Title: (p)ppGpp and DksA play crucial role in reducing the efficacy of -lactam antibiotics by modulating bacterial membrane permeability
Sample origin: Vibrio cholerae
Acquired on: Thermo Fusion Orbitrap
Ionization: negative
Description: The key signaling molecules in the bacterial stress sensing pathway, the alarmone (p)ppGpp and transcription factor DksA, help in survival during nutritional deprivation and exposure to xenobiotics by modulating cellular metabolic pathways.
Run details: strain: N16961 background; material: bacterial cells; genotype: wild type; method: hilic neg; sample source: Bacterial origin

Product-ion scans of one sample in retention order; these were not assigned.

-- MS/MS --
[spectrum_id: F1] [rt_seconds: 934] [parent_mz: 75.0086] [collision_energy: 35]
M/Z	rel_int
50.7130	20
52.2295	22
56.0925	18
56.2749	19
57.5359	19
61.4384	21
67.3940	17
72.0179	19
75.0085	100

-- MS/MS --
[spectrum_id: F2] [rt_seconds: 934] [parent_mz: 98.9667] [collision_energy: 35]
M/Z	rel_int
52.9771	32
59.0134	59
60.9927	100
68.9696	40
91.0263	37

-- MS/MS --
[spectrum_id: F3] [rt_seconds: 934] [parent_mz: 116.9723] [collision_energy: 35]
M/Z	rel_int
58.3965	23
59.0135	100
59.8004	23
73.0291	27
81.5978	19
90.7528	18
104.1005	20

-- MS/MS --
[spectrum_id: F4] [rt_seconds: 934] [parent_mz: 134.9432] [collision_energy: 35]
M/Z	rel_int
59.0134	100
83.1017	37
99.9251	43
120.0857	42

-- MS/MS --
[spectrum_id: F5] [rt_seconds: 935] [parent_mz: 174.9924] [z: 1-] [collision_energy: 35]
M/Z	rel_int
55.9013	16
56.0296	16
59.0136	100
149.9988	21
167.1461	19

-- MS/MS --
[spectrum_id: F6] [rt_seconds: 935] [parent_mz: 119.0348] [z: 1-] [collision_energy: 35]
M/Z	rel_int
59.0135	100

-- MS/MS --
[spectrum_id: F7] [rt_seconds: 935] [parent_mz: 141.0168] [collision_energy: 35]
M/Z	rel_int
59.0135	100
78.9186	2

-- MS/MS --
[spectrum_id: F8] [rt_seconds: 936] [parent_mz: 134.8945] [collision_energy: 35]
M/Z	rel_int
59.0133	72
92.0250	25
99.9252	30
107.0356	28
134.8940	100

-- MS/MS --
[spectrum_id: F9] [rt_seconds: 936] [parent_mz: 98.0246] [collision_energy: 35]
M/Z	rel_int
56.3052	100
87.1332	93

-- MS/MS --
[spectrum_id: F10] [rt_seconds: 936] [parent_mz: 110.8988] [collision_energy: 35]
M/Z	rel_int
51.1614	75
55.8256	85
65.8303	100
87.6675	78
88.9507	82
94.2719	98
94.8297	76

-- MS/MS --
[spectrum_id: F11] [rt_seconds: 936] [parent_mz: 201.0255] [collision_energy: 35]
M/Z	rel_int
59.0135	100
88.0626	18
129.9922	14
161.0563	15

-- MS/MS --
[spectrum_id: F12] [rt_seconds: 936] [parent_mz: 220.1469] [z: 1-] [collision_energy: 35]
M/Z	rel_int
59.0134	31
143.0004	16
148.0524	31
166.9833	31
205.1228	43
220.1465	100

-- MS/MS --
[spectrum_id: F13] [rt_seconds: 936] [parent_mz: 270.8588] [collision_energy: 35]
M/Z	rel_int
55.8209	82
58.9823	73
59.0133	100
74.2619	93
99.3166	85
109.7995	80
115.3042	84
135.3199	95
247.5203	98

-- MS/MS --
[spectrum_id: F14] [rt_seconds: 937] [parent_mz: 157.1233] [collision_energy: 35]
M/Z	rel_int
59.0135	100

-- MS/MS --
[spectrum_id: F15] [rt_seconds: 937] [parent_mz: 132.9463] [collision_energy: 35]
M/Z	rel_int
58.1921	18
59.0136	100
59.0150	26
62.7129	19
65.9367	19
85.2566	17
88.5630	19
121.8241	18

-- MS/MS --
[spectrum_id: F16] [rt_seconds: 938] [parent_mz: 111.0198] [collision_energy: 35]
M/Z	rel_int
58.0049	62
73.0525	56
103.0229	59
111.0195	100

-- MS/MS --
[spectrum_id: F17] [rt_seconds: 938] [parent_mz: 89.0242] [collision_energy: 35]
M/Z	rel_int
55.0084	34
59.0134	40
67.8819	37
89.0239	100

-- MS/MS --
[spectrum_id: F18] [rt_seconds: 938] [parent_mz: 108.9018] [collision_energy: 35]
M/Z	rel_int
64.2894	100
67.0299	96

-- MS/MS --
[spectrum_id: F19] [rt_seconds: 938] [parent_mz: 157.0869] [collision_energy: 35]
M/Z	rel_int
59.0135	100

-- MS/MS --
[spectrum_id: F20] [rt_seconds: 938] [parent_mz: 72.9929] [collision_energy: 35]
M/Z	rel_int
51.4533	92
51.8153	86
57.1429	92
65.0880	93
65.3384	100
70.5699	98

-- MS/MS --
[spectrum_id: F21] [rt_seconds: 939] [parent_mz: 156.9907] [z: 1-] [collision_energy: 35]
M/Z	rel_int
59.0135	100

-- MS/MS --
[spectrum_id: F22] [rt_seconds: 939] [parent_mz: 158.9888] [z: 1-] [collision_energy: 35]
M/Z	rel_int
53.0548	2
53.9301	2
59.0135	100
60.0168	3
61.0176	5
108.0301	2
119.8500	2
151.8171	2

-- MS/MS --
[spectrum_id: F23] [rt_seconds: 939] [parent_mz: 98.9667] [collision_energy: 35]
M/Z	rel_int
59.0135	30
60.6282	20
60.9928	100
68.9705	19
80.6487	21

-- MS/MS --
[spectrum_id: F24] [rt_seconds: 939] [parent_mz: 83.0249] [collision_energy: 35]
M/Z	rel_int
53.5054	53
60.7049	49
63.5906	59
83.0245	100

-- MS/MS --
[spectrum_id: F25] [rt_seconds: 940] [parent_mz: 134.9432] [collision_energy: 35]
M/Z	rel_int
59.0134	100
97.8714	43
99.9252	51

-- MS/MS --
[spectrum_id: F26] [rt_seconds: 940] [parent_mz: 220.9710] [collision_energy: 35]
M/Z	rel_int
59.0134	100
118.1068	35
122.0937	32
148.0528	39
166.9831	66
199.1515	33

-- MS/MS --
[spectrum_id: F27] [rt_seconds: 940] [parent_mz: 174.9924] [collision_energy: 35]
M/Z	rel_int
51.9156	23
53.0054	20
59.0135	100
59.9086	21
149.9787	30
149.9974	39

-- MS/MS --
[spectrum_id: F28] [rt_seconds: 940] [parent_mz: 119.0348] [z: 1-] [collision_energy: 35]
M/Z	rel_int
59.0135	100

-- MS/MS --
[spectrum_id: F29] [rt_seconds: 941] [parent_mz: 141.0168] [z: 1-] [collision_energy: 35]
M/Z	rel_int
59.0135	100
78.9184	2

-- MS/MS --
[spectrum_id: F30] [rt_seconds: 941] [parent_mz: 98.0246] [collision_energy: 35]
M/Z	rel_int
50.8940	58
56.3125	56
58.2303	52
58.4141	58
59.2071	51
60.5026	51
66.6404	55
73.4432	53
76.5617	57
86.6155	60
90.4848	54
90.9277	52
98.0242	100

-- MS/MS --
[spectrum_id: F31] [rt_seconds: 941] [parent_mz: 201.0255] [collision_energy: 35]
M/Z	rel_int
52.3016	15
55.7787	14
59.0135	100
63.4349	14
107.2169	16
113.6035	15
116.7160	16
120.3488	14
132.1380	15
137.5108	16
154.5170	13
156.2206	16
158.9239	13
161.2760	16

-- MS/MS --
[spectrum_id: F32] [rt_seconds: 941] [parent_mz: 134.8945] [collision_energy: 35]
M/Z	rel_int
59.0135	57
99.9253	61
107.0361	31
134.8941	100

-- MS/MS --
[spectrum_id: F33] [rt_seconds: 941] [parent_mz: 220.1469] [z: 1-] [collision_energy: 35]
M/Z	rel_int
59.0134	34
148.0525	25
166.9831	38
205.1231	31
220.1468	100

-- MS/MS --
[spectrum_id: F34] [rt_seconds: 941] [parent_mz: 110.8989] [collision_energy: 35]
M/Z	rel_int
65.9979	100
66.5245	84
67.6936	95
67.8496	92
91.9218	87

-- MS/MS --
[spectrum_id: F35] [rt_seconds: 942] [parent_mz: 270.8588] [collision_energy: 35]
M/Z	rel_int
51.4863	79
55.3600	73
66.5961	83
67.2630	100
95.7790	95
124.0538	86
125.1669	81
173.9601	94

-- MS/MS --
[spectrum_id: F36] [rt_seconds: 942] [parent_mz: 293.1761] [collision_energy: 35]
M/Z	rel_int
96.9693	21
220.1466	43
221.1547	100
236.1049	48

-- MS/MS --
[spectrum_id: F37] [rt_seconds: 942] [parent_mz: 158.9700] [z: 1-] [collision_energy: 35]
M/Z	rel_int
59.0135	100
60.0168	4
61.0176	6
77.9372	2
149.9980	3

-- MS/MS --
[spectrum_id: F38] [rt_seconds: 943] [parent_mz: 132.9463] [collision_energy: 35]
M/Z	rel_int
53.2615	19
56.2536	20
59.0135	100
63.7145	19
67.3393	19
69.4644	17
69.7298	18
70.4406	17
73.0419	18
74.4789	18
75.4751	21
75.9997	21
83.7442	17
96.5954	23
117.7672	17

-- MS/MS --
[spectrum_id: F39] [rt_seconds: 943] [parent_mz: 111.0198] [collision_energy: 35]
M/Z	rel_int
57.9230	67
63.4600	78
69.3785	61
74.5414	59
82.6036	65
83.3450	56
97.7208	59
103.7094	63
111.0194	100

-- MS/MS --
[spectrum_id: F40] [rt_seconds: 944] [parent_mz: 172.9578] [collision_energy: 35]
M/Z	rel_int
59.0133	44
89.8717	39
110.0029	35
143.0525	35
154.9469	100
164.8391	32

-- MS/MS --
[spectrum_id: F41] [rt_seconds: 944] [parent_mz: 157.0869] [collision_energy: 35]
M/Z	rel_int
59.0135	100

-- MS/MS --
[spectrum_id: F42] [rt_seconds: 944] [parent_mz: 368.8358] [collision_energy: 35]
M/Z	rel_int
104.0423	37
132.9458	100
149.9868	53
149.9996	44
150.0060	50
309.3224	39
313.3130	41

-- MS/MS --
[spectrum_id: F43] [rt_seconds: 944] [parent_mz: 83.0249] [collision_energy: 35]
M/Z	rel_int
50.5372	45
77.5228	52
83.0245	100

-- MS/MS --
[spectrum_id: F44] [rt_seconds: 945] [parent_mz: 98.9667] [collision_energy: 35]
M/Z	rel_int
55.1116	30
55.8037	29
58.4589	28
60.9926	100
61.4451	27
75.6511	33
77.6757	29

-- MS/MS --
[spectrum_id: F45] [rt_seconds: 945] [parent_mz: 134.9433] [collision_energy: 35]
M/Z	rel_int
59.0133	100
70.9172	40
71.1026	35
82.0079	42
83.0295	37
99.9253	63

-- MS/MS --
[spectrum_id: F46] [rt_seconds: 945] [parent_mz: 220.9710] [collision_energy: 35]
M/Z	rel_int
59.0134	97
59.0213	45
95.8820	65
114.8994	50
148.0521	57
149.9861	74
149.9985	100
164.1530	56

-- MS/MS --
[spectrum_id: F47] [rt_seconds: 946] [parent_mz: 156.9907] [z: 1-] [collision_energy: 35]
M/Z	rel_int
59.0135	100

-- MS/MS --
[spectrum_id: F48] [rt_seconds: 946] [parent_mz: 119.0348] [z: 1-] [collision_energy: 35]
M/Z	rel_int
59.0135	100

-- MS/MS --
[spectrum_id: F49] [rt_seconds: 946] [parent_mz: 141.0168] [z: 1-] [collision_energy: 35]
M/Z	rel_int
59.0135	100
78.9184	2

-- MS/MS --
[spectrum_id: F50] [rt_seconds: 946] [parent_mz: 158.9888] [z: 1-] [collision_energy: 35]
M/Z	rel_int
50.5041	2
57.2659	2
58.6473	2
59.0135	100
60.0168	3
61.0176	5
73.2062	2
78.6751	2
94.5859	2
101.3762	1
117.5957	2

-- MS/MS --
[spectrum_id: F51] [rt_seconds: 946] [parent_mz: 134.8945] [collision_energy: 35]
M/Z	rel_int
59.0134	40
99.9254	46
107.0357	30
134.8941	100

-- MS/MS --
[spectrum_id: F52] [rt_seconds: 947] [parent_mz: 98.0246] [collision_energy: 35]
M/Z	rel_int
54.4879	99
61.8069	95
62.7560	91
76.3956	97
79.0925	86
80.3899	87
87.7073	100

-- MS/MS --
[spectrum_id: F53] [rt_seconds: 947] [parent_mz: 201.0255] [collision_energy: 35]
M/Z	rel_int
57.0838	12
59.0135	100
109.0679	15
114.0207	16

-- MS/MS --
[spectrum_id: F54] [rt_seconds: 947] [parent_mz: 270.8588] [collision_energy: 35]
M/Z	rel_int
59.0134	91
90.9438	85
145.0430	100
156.9533	79
179.9967	90
193.9909	100
206.9110	85

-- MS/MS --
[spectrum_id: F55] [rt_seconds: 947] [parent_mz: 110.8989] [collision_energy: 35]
M/Z	rel_int
50.1507	90
54.4886	77
61.8325	88
63.1151	100
82.7052	100
107.0383	90

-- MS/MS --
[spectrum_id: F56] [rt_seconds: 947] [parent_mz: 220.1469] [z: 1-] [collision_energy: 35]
M/Z	rel_int
59.0134	23
148.0524	33
149.9906	23
150.0093	18
166.9836	29
205.1230	21
220.1466	100

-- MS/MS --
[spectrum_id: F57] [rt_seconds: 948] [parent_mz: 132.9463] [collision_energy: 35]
M/Z	rel_int
51.0344	19
58.9580	19
59.0135	100
82.0495	18

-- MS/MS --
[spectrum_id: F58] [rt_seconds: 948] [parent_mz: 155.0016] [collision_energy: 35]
M/Z	rel_int
59.0135	100
76.9696	2

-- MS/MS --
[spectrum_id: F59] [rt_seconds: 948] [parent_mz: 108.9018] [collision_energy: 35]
M/Z	rel_int
53.9601	86
65.9979	96
68.4415	79
69.3401	88
81.0096	89
106.3558	100

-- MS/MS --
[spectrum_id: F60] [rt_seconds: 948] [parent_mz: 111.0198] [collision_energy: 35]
M/Z	rel_int
70.5512	47
75.5531	53
79.2986	53
79.8441	51
87.8479	52
98.8839	54
109.2519	54
111.0195	100
